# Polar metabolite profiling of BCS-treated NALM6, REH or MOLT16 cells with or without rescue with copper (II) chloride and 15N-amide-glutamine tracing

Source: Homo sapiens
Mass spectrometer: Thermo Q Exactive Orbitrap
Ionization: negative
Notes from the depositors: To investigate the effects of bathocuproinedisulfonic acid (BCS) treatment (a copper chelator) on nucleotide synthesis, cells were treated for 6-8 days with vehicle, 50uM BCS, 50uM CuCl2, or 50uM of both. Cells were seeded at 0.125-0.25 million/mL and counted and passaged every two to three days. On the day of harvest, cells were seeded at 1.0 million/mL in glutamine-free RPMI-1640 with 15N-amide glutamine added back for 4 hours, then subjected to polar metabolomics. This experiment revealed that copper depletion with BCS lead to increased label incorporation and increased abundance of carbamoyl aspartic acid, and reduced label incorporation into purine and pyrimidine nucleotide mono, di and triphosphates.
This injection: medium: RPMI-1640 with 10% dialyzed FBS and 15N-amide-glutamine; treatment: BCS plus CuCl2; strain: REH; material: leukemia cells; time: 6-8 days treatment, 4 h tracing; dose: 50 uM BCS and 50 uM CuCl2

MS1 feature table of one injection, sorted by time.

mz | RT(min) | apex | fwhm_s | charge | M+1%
148.025 | 3.07 | 1.8e5 | 25 | - | -
250.019 | 3.07 | 1.8e5 | 30 | - | -
149.995 | 3.07 | 1.7e5 | 7 | - | -
106.997 | 3.07 | 1.6e5 | 13 | - | -
341.035 | 3.07 | 1.6e5 | 20 | - | -
578.073 | 3.09 | 4.2e5 | 9 | 1 | 30
680.050 | 3.09 | 1.8e5 | 10 | - | -
490.882 | 3.09 | 1.6e6 | 38 | - | -
219.042 | 3.09 | 3.8e5 | 20 | - | -
492.877 | 3.09 | 3.6e5 | 37 | 1 | 22
108.005 | 3.09 | 2.2e5 | 31 | - | -
153.993 | 3.09 | 1.8e5 | 6 | - | -
200.987 | 3.09 | 1.8e5 | 18 | - | -
195.042 | 3.09 | 1.6e5 | 15 | - | -
545.045 | 3.11 | 2.2e5 | 32 | - | -
340.014 | 3.12 | 7.1e5 | 15 | - | -
198.987 | 3.12 | 2.8e5 | 25 | - | -
122.997 | 3.12 | 2.5e5 | 57 | - | -
175.053 | 3.12 | 2.5e5 | 22 | - | -
166.986 | 3.12 | 2.1e5 | 31 | - | -
127.899 | 3.12 | 1.6e5 | 9 | - | -
477.037 | 3.12 | 1.6e5 | 22 | - | -
564.003 | 3.14 | 6.0e5 | 12 | - | -
135.100 | 3.14 | 2.3e5 | 12 | - | -
106.042 | 3.14 | 2.1e5 | 6 | - | -
136.042 | 3.14 | 1.9e5 | 53 | - | -
522.854 | 3.14 | 1.8e5 | 20 | 1 | 18
378.989 | 3.17 | 1.7e6 | 28 | - | -
161.991 | 3.17 | 1.2e6 | 76 | - | -
443.095 | 3.17 | 7.4e5 | 44 | 1 | 23
202.037 | 3.17 | 3.4e5 | 18 | - | -
172.959 | 3.17 | 2.1e5 | 15 | - | -
212.057 | 3.17 | 1.9e5 | 16 | - | -
448.966 | 3.19 | 3.2e5 | 34 | - | -
491.885 | 3.19 | 2.9e5 | 37 | - | -
565.006 | 3.19 | 1.8e5 | 10 | - | -
193.063 | 3.21 | 9.4e5 | 55 | - | -
290.980 | 3.21 | 3.7e5 | 30 | 1 | 21
129.032 | 3.21 | 2.5e5 | 53 | - | -
125.902 | 3.21 | 2.2e5 | 6 | - | -
244.946 | 3.21 | 1.9e5 | 38 | - | -
461.908 | 3.23 | 8.7e5 | 38 | - | -
129.021 | 3.24 | 1.9e6 | 15 | - | -
149.999 | 3.24 | 1.8e6 | 84 | - | -
146.928 | 3.24 | 1.8e5 | 34 | - | -
458.877 | 3.24 | 1.8e5 | 31 | - | -
124.042 | 3.24 | 1.7e5 | 12 | - | -
205.161 | 3.24 | 1.6e5 | 6 | - | -
321.966 | 3.26 | 7.9e5 | 23 | - | -
153.994 | 3.26 | 7.9e5 | 6 | - | -
96.978 | 3.26 | 3.2e5 | 35 | - | -
179.991 | 3.26 | 2.7e5 | 13 | - | -
480.892 | 3.26 | 2.0e5 | 25 | - | -
153.976 | 3.26 | 1.6e5 | 7 | - | -
179.057 | 3.26 | 1.5e5 | 13 | - | -
379.992 | 3.29 | 3.3e5 | 21 | - | -
437.012 | 3.29 | 3.2e5 | 22 | - | -
140.000 | 3.29 | 3.1e5 | 16 | - | -
135.017 | 3.29 | 1.6e5 | 13 | - | -
89.025 | 3.31 | 1.5e6 | 16 | - | -
117.021 | 3.31 | 1.2e6 | 19 | - | -
135.032 | 3.31 | 1.2e6 | 26 | - | -
152.000 | 3.31 | 8.3e5 | 19 | - | -
512.062 | 3.31 | 2.7e5 | 16 | - | -
170.981 | 3.31 | 1.6e5 | 6 | - | -
167.000 | 3.31 | 1.6e5 | 10 | - | -
381.970 | 3.34 | 1.6e6 | 33 | 1 | 18
186.005 | 3.34 | 9.9e5 | 17 | - | -
161.011 | 3.34 | 9.0e5 | 19 | - | -
166.056 | 3.34 | 5.3e5 | 131 | - | -
71.014 | 3.34 | 5.2e5 | 29 | - | -
413.959 | 3.34 | 4.0e5 | 16 | - | -
212.975 | 3.34 | 3.1e5 | 20 | - | -
125.902 | 3.34 | 2.9e5 | 17 | - | -
179.992 | 3.34 | 2.2e5 | 15 | - | -
185.021 | 3.34 | 1.9e5 | 13 | - | -
115.042 | 3.34 | 1.7e5 | 10 | - | -
154.016 | 3.36 | 8.7e5 | 29 | - | -
204.977 | 3.36 | 4.9e5 | 16 | - | -
392.986 | 3.36 | 4.1e5 | 33 | - | -
287.998 | 3.36 | 4.1e5 | 31 | - | -
370.036 | 3.36 | 3.3e5 | 26 | - | -
110.026 | 3.36 | 2.3e5 | 15 | - | -
113.026 | 3.36 | 2.0e5 | 15 | - | -
105.937 | 3.36 | 1.9e5 | 10 | - | -
140.037 | 3.36 | 1.8e5 | 12 | - | -
133.996 | 3.36 | 1.7e5 | 22 | - | -
584.909 | 3.36 | 1.7e5 | 15 | - | -
409.083 | 3.36 | 1.6e5 | 26 | - | -
152.056 | 3.36 | 1.5e5 | 9 | - | -
175.026 | 3.38 | 2.0e6 | 50 | - | -
180.989 | 3.38 | 1.6e6 | 86 | - | -
153.990 | 3.38 | 3.3e5 | 10 | - | -
106.997 | 3.38 | 2.7e5 | 16 | - | -
231.052 | 3.38 | 2.2e5 | 14 | - | -
87.045 | 3.38 | 1.9e5 | 19 | - | -
349.009 | 3.38 | 1.7e5 | 3 | - | -
74.025 | 3.38 | 1.6e5 | 7 | - | -
462.900 | 3.41 | 4.2e5 | 26 | - | -
184.970 | 3.41 | 3.8e5 | 9 | - | -
441.079 | 3.41 | 3.7e5 | 32 | - | -
122.046 | 3.41 | 2.6e5 | 10 | - | -
166.052 | 3.41 | 2.0e5 | 13 | - | -
520.013 | 3.41 | 1.9e5 | 26 | - | -
553.939 | 3.41 | 1.5e5 | 15 | - | -
96.960 | 3.43 | 3.4e5 | 20 | - | -
398.002 | 3.43 | 3.1e5 | 29 | - | -
179.992 | 3.43 | 2.3e5 | 9 | - | -
151.995 | 3.43 | 2.3e5 | 9 | - | -
182.988 | 3.43 | 2.2e5 | 6 | - | -
177.998 | 3.43 | 2.0e5 | 26 | - | -
125.998 | 3.43 | 2.0e5 | 16 | - | -
184.895 | 3.43 | 1.9e5 | 7 | - | -
126.021 | 3.43 | 1.5e5 | 9 | - | -
281.078 | 3.43 | 1.5e5 | 3 | - | -
136.005 | 3.46 | 2.2e6 | 13 | - | -
94.996 | 3.46 | 6.2e5 | 10 | - | -
552.937 | 3.46 | 5.2e5 | 17 | - | -
286.057 | 3.46 | 2.7e5 | 11 | - | -
165.998 | 3.46 | 2.6e5 | 20 | - | -
179.001 | 3.46 | 2.1e5 | 6 | - | -
151.991 | 3.46 | 1.5e5 | 9 | - | -
396.999 | 3.48 | 1.6e6 | 33 | - | -
260.923 | 3.48 | 1.0e6 | 19 | - | -
414.938 | 3.48 | 5.3e5 | 17 | - | -
448.920 | 3.48 | 4.9e5 | 25 | - | -
182.485 | 3.48 | 3.2e5 | 9 | - | -
145.016 | 3.48 | 3.1e5 | 31 | - | -
153.961 | 3.48 | 2.4e5 | 6 | - | -
888.852 | 3.48 | 2.4e5 | 13 | - | -
172.955 | 3.48 | 2.2e5 | 19 | - | -
279.099 | 3.48 | 1.7e5 | 6 | - | -
250.018 | 3.48 | 1.5e5 | 6 | - | -
151.965 | 3.51 | 2.1e6 | 45 | - | -
147.022 | 3.51 | 1.8e6 | 80 | - | -
211.073 | 3.51 | 1.7e6 | 20 | - | -
322.981 | 3.51 | 9.4e5 | 36 | - | -
886.855 | 3.51 | 8.7e5 | 20 | - | -
184.953 | 3.51 | 7.1e5 | 13 | - | -
216.934 | 3.51 | 6.9e5 | 33 | - | -
111.058 | 3.51 | 5.5e5 | 19 | - | -
108.996 | 3.51 | 3.3e5 | 22 | - | -
154.971 | 3.51 | 2.8e5 | 6 | - | -
149.995 | 3.51 | 2.3e5 | 7 | - | -
167.047 | 3.51 | 2.1e5 | 6 | - | -
229.036 | 3.51 | 1.9e5 | 9 | - | -
242.005 | 3.51 | 1.7e5 | 4 | - | -
553.097 | 3.51 | 1.6e5 | 7 | - | -
268.047 | 3.52 | 7.7e5 | 23 | - | -
167.990 | 3.53 | 2.3e6 | 44 | 1 | 8
168.967 | 3.53 | 9.0e5 | 44 | - | -
856.880 | 3.53 | 8.7e5 | 17 | - | -
87.009 | 3.53 | 7.3e5 | 23 | - | -
876.864 | 3.53 | 5.9e5 | 16 | - | -
256.047 | 3.53 | 5.6e5 | 46 | - | -
426.985 | 3.53 | 3.2e5 | 6 | - | -
184.980 | 3.53 | 2.8e5 | 12 | - | -
199.961 | 3.53 | 2.8e5 | 15 | - | -
166.072 | 3.53 | 2.6e5 | 9 | - | -
371.110 | 3.53 | 2.6e5 | 29 | - | -
237.125 | 3.53 | 2.4e5 | 7 | - | -
412.968 | 3.53 | 2.3e5 | 7 | - | -
311.089 | 3.53 | 1.9e5 | 6 | - | -
404.930 | 3.53 | 1.7e5 | 19 | - | -
416.917 | 3.53 | 1.5e5 | 4 | - | -
426.962 | 3.55 | 8.7e5 | 9 | 1 | 22
83.014 | 3.55 | 6.3e5 | 15 | - | -
200.999 | 3.55 | 5.2e5 | 77 | - | -
115.005 | 3.55 | 4.8e5 | 14 | - | -
157.964 | 3.55 | 3.2e5 | 16 | - | -
75.009 | 3.55 | 3.0e5 | 67 | - | -
263.068 | 3.55 | 2.1e5 | 16 | - | -
153.957 | 3.55 | 2.1e5 | 6 | - | -
426.699 | 3.57 | 4.3e5 | 12 | - | -
367.971 | 3.58 | 2.0e6 | 34 | 1 | 17
150.987 | 3.58 | 1.9e6 | 38 | - | -
153.008 | 3.58 | 1.5e6 | 41 | - | -
426.907 | 3.58 | 1.5e6 | 34 | 1 | 14
73.030 | 3.58 | 1.4e6 | 14 | - | -
185.962 | 3.58 | 1.4e6 | 38 | - | -
212.966 | 3.58 | 1.3e6 | 26 | - | -
150.991 | 3.58 | 1.1e6 | 86 | - | -
275.988 | 3.58 | 9.6e5 | 34 | - | -
106.997 | 3.58 | 3.4e5 | 9 | - | -
169.989 | 3.58 | 3.1e5 | 19 | - | -
168.014 | 3.58 | 2.7e5 | 12 | - | -
848.603 | 3.58 | 2.3e5 | 6 | - | -
240.997 | 3.58 | 2.1e5 | 7 | - | -
140.991 | 3.58 | 2.1e5 | 7 | - | -
262.962 | 3.58 | 2.1e5 | 6 | - | -
281.249 | 3.58 | 1.8e5 | 6 | - | -
444.967 | 3.58 | 1.8e5 | 6 | - | -
229.036 | 3.58 | 1.7e5 | 4 | - | -
93.046 | 3.58 | 1.6e5 | 6 | - | -
383.964 | 3.58 | 1.6e5 | 9 | - | -
426.914 | 3.60 | 1.0e6 | 20 | - | -
339.084 | 3.60 | 7.5e5 | 14 | 1 | 16
426.891 | 3.60 | 2.0e5 | 12 | - | -
430.928 | 3.60 | 1.3e6 | 19 | 1 | 19
136.996 | 3.60 | 1.2e6 | 86 | - | -
94.996 | 3.60 | 7.3e5 | 10 | - | -
127.005 | 3.60 | 5.5e5 | 12 | - | -
427.170 | 3.60 | 4.6e5 | 10 | - | -
201.983 | 3.60 | 4.3e5 | 15 | - | -
127.978 | 3.60 | 4.1e5 | 7 | - | -
147.031 | 3.60 | 4.1e5 | 26 | - | -
341.100 | 3.60 | 3.4e5 | 4 | - | -
137.980 | 3.60 | 3.1e5 | 12 | - | -
301.996 | 3.60 | 1.5e5 | 4 | - | -
230.947 | 3.63 | 1.5e6 | 41 | - | -
200.957 | 3.63 | 1.1e6 | 38 | - | -
855.885 | 3.63 | 1.1e6 | 22 | - | -
85.030 | 3.63 | 6.6e5 | 23 | - | -
220.019 | 3.63 | 6.2e5 | 12 | - | -
184.971 | 3.63 | 5.7e5 | 10 | - | -
105.020 | 3.63 | 4.6e5 | 7 | - | -
108.977 | 3.63 | 4.3e5 | 22 | - | -
106.737 | 3.63 | 4.0e5 | 23 | - | -
394.763 | 3.63 | 3.5e5 | 4 | - | -
257.875 | 3.63 | 3.1e5 | 4 | - | -
402.968 | 3.63 | 3.0e5 | 16 | - | -
131.025 | 3.63 | 2.7e5 | 10 | - | -
228.052 | 3.63 | 2.6e5 | 13 | - | -
413.085 | 3.63 | 1.7e5 | 4 | - | -
245.972 | 3.63 | 1.6e5 | 6 | - | -
520.964 | 3.65 | 1.6e6 | 18 | - | -
282.008 | 3.65 | 6.3e5 | 14 | - | -
844.893 | 3.65 | 5.4e5 | 9 | - | -
92.998 | 3.65 | 3.9e5 | 10 | - | -
116.966 | 3.65 | 3.9e5 | 9 | - | -
140.973 | 3.65 | 3.9e5 | 15 | - | -
186.966 | 3.65 | 3.8e5 | 20 | - | -
96.970 | 3.65 | 2.7e5 | 6 | - | -
151.995 | 3.65 | 2.7e5 | 7 | - | -
272.050 | 3.65 | 2.3e5 | 5 | - | -
281.078 | 3.65 | 2.2e5 | 14 | - | -
183.972 | 3.65 | 2.1e5 | 7 | - | -
279.099 | 3.65 | 1.9e5 | 4 | - | -
426.977 | 3.67 | 5.4e5 | 20 | - | -
192.031 | 3.67 | 2.1e6 | 35 | - | -
109.989 | 3.67 | 4.2e5 | 19 | - | -
293.953 | 3.67 | 3.4e5 | 16 | - | -
179.992 | 3.67 | 3.1e5 | 13 | - | -
522.960 | 3.67 | 2.8e5 | 4 | - | -
124.014 | 3.67 | 2.6e5 | 10 | - | -
91.438 | 3.67 | 2.5e5 | 7 | - | -
521.967 | 3.69 | 2.9e5 | 12 | - | -
183.079 | 3.70 | 7.3e5 | 22 | - | -
231.955 | 3.70 | 5.0e5 | 17 | - | -
95.014 | 3.70 | 4.6e5 | 26 | - | -
426.706 | 3.70 | 4.3e5 | 4 | - | -
230.963 | 3.70 | 4.3e5 | 6 | - | -
155.990 | 3.70 | 3.3e5 | 7 | - | -
260.035 | 3.70 | 3.2e5 | 6 | - | -
414.921 | 3.70 | 3.2e5 | 33 | - | -
294.969 | 3.70 | 2.6e5 | 7 | - | -
308.960 | 3.70 | 2.6e5 | 19 | - | -
263.955 | 3.70 | 2.6e5 | 4 | - | -
156.967 | 3.72 | 1.3e6 | 26 | - | -
190.971 | 3.72 | 1.2e6 | 25 | - | -
113.962 | 3.72 | 9.6e5 | 22 | - | -
153.990 | 3.72 | 9.0e5 | 14 | - | -
141.021 | 3.72 | 8.6e5 | 35 | - | -
194.012 | 3.72 | 7.9e5 | 60 | - | -
144.960 | 3.72 | 7.2e5 | 28 | - | -
80.981 | 3.72 | 4.5e5 | 19 | - | -
335.947 | 3.72 | 4.2e5 | 10 | - | -
259.964 | 3.72 | 4.0e5 | 4 | - | -
257.936 | 3.72 | 4.0e5 | 3 | - | -
143.968 | 3.75 | 5.9e5 | 14 | - | -
395.022 | 3.75 | 5.4e5 | 4 | - | -
123.992 | 3.75 | 4.7e5 | 9 | - | -
108.005 | 3.75 | 3.2e5 | 13 | - | -
258.004 | 3.77 | 1.3e6 | 9 | - | -
383.951 | 3.77 | 7.1e5 | 20 | - | -
262.983 | 3.77 | 6.3e5 | 10 | - | -
286.920 | 3.77 | 5.7e5 | 10 | - | -
106.997 | 3.80 | 2.3e6 | 6 | - | -
94.996 | 3.80 | 2.0e6 | 12 | - | -
825.911 | 3.80 | 7.7e5 | 6 | - | -
176.019 | 3.80 | 6.7e5 | 6 | - | -
139.025 | 3.80 | 6.1e5 | 7 | - | -
586.994 | 3.81 | 4.7e5 | 7 | - | -
175.983 | 3.82 | 1.1e6 | 7 | - | -
257.952 | 3.82 | 4.8e5 | 6 | - | -
258.874 | 3.82 | 3.9e5 | 5 | - | -
306.967 | 3.84 | 1.9e6 | 11 | - | -
395.015 | 3.84 | 7.2e5 | 9 | - | -
261.959 | 3.84 | 1.8e6 | 13 | - | -
139.965 | 3.84 | 1.7e6 | 26 | - | -
141.957 | 3.84 | 1.1e6 | 29 | - | -
277.990 | 3.84 | 1.1e6 | 9 | - | -
126.987 | 3.84 | 9.4e5 | 14 | - | -
394.885 | 3.84 | 8.4e5 | 10 | - | -
229.955 | 3.84 | 8.2e5 | 5 | - | -
286.972 | 3.84 | 6.2e5 | 3 | - | -
395.008 | 3.87 | 1.2e6 | 13 | - | -
291.950 | 3.87 | 9.4e5 | 16 | - | -
394.916 | 3.87 | 8.7e5 | 7 | - | -
92.998 | 3.87 | 7.9e5 | 6 | - | -
230.996 | 3.87 | 6.3e5 | 16 | - | -
277.983 | 3.87 | 5.2e5 | 6 | - | -
243.991 | 3.89 | 1.1e6 | 10 | - | -
233.978 | 3.89 | 1.1e6 | 10 | - | -
120.011 | 3.89 | 9.8e5 | 6 | - | -
83.991 | 3.89 | 6.3e5 | 10 | - | -
153.989 | 3.92 | 1.6e6 | 12 | - | -
207.983 | 3.92 | 1.4e6 | 14 | - | -
215.988 | 3.92 | 1.3e6 | 10 | - | -
339.030 | 3.92 | 7.2e5 | 4 | - | -
167.006 | 3.94 | 1.3e6 | 19 | - | -
173.008 | 3.94 | 1.2e6 | 10 | - | -
108.004 | 3.94 | 1.1e6 | 12 | - | -
140.992 | 3.94 | 1.0e6 | 10 | - | -
155.964 | 3.94 | 9.9e5 | 38 | - | -
257.940 | 3.94 | 9.7e5 | 6 | - | -
302.967 | 3.94 | 9.5e5 | 32 | - | -
275.013 | 3.94 | 8.8e5 | 17 | - | -
76.748 | 3.94 | 7.3e5 | 7 | - | -
395.052 | 3.96 | 5.6e5 | 9 | - | -
138.992 | 3.96 | 2.1e6 | 6 | - | -
214.996 | 3.96 | 2.0e6 | 12 | - | -
395.179 | 3.96 | 1.7e6 | 6 | - | -
255.063 | 3.96 | 1.5e6 | 7 | - | -
87.996 | 3.96 | 9.4e5 | 16 | - | -
198.987 | 3.96 | 9.1e5 | 6 | - | -
310.978 | 3.96 | 7.2e5 | 10 | - | -
383.951 | 3.96 | 6.7e5 | 9 | - | -
242.005 | 3.96 | 6.6e5 | 4 | - | -
259.003 | 3.96 | 6.1e5 | 6 | - | -
258.874 | 3.98 | 3.5e5 | 6 | - | -
257.955 | 3.99 | 1.7e6 | 12 | - | -
129.032 | 3.99 | 1.6e6 | 20 | - | -
258.026 | 3.99 | 1.5e6 | 6 | - | -
394.877 | 3.99 | 9.9e5 | 9 | - | -
141.987 | 4.01 | 1.7e6 | 12 | - | -
259.966 | 4.01 | 1.2e6 | 7 | - | -
263.972 | 4.01 | 9.1e5 | 10 | - | -
307.004 | 4.03 | 2.0e6 | 16 | - | -
153.990 | 4.04 | 1.9e6 | 9 | - | -
147.016 | 4.04 | 1.2e6 | 14 | - | -
218.991 | 4.04 | 1.2e6 | 10 | - | -
286.972 | 4.04 | 1.2e6 | 6 | - | -
430.929 | 4.04 | 8.3e5 | 10 | - | -
247.978 | 4.06 | 1.9e6 | 3 | - | -
283.988 | 4.06 | 1.0e6 | 6 | - | -
230.995 | 4.08 | 9.7e5 | 16 | - | -
87.997 | 4.08 | 1.9e6 | 14 | - | -
395.015 | 4.08 | 1.3e6 | 7 | - | -
307.009 | 4.08 | 1.1e6 | 13 | - | -
618.955 | 4.08 | 1.1e6 | 30 | - | -
78.906 | 4.08 | 1.1e6 | 13 | - | -
260.095 | 4.08 | 8.5e5 | 9 | - | -
229.017 | 4.11 | 2.0e6 | 8 | - | -
212.966 | 4.11 | 1.5e6 | 6 | - | -
241.975 | 4.11 | 1.3e6 | 17 | - | -
257.940 | 4.11 | 1.2e6 | 4 | - | -
227.012 | 4.11 | 8.7e5 | 6 | - | -
217.983 | 4.13 | 1.5e6 | 9 | - | -
302.015 | 4.16 | 8.5e5 | 10 | - | -
207.983 | 4.18 | 2.2e6 | 7 | - | -
307.128 | 4.18 | 1.3e6 | 23 | - | -
258.025 | 4.20 | 2.2e6 | 4 | - | -
176.985 | 4.20 | 2.0e6 | 17 | - | -
231.996 | 4.20 | 1.2e6 | 5 | - | -
109.985 | 4.20 | 1.1e6 | 6 | - | -
394.878 | 4.20 | 1.1e6 | 7 | - | -
140.992 | 4.23 | 2.1e6 | 10 | - | -
153.008 | 4.23 | 1.8e6 | 6 | - | -
258.016 | 4.23 | 1.8e6 | 13 | - | -
263.972 | 4.23 | 9.0e5 | 7 | - | -
310.977 | 4.25 | 1.4e6 | 4 | - | -
261.991 | 4.25 | 2.0e6 | 5 | - | -
243.991 | 4.25 | 1.5e6 | 5 | - | -
167.989 | 4.25 | 1.4e6 | 7 | - | -
259.965 | 4.25 | 1.2e6 | 9 | - | -
258.875 | 4.25 | 9.3e5 | 10 | - | -
394.764 | 4.28 | 2.2e6 | 6 | - | -
215.988 | 4.28 | 1.7e6 | 9 | - | -
305.979 | 4.28 | 1.5e6 | 27 | - | -
173.008 | 4.30 | 2.3e6 | 13 | - | -
257.940 | 4.30 | 1.7e6 | 7 | - | -
394.884 | 4.30 | 1.5e6 | 8 | - | -
274.001 | 4.30 | 1.4e6 | 5 | - | -
259.966 | 4.30 | 1.4e6 | 6 | - | -
309.993 | 4.30 | 1.3e6 | 4 | - | -
255.241 | 4.32 | 5.5e5 | 16 | - | -
218.991 | 4.33 | 2.1e6 | 10 | - | -
379.007 | 4.33 | 1.8e6 | 4 | - | -
262.978 | 4.33 | 1.7e6 | 4 | - | -
395.015 | 4.35 | 2.1e6 | 19 | - | -
383.969 | 4.37 | 8.5e5 | 8 | - | -
261.990 | 4.37 | 2.1e6 | 6 | - | -
306.845 | 4.37 | 1.3e6 | 17 | - | -
339.961 | 4.37 | 1.1e6 | 3 | - | -
258.024 | 4.40 | 1.9e6 | 4 | - | -
151.995 | 4.40 | 1.6e6 | 7 | - | -
259.095 | 4.40 | 1.2e6 | 10 | - | -
76.748 | 4.40 | 1.0e6 | 6 | - | -
302.015 | 4.40 | 8.0e5 | 6 | - | -
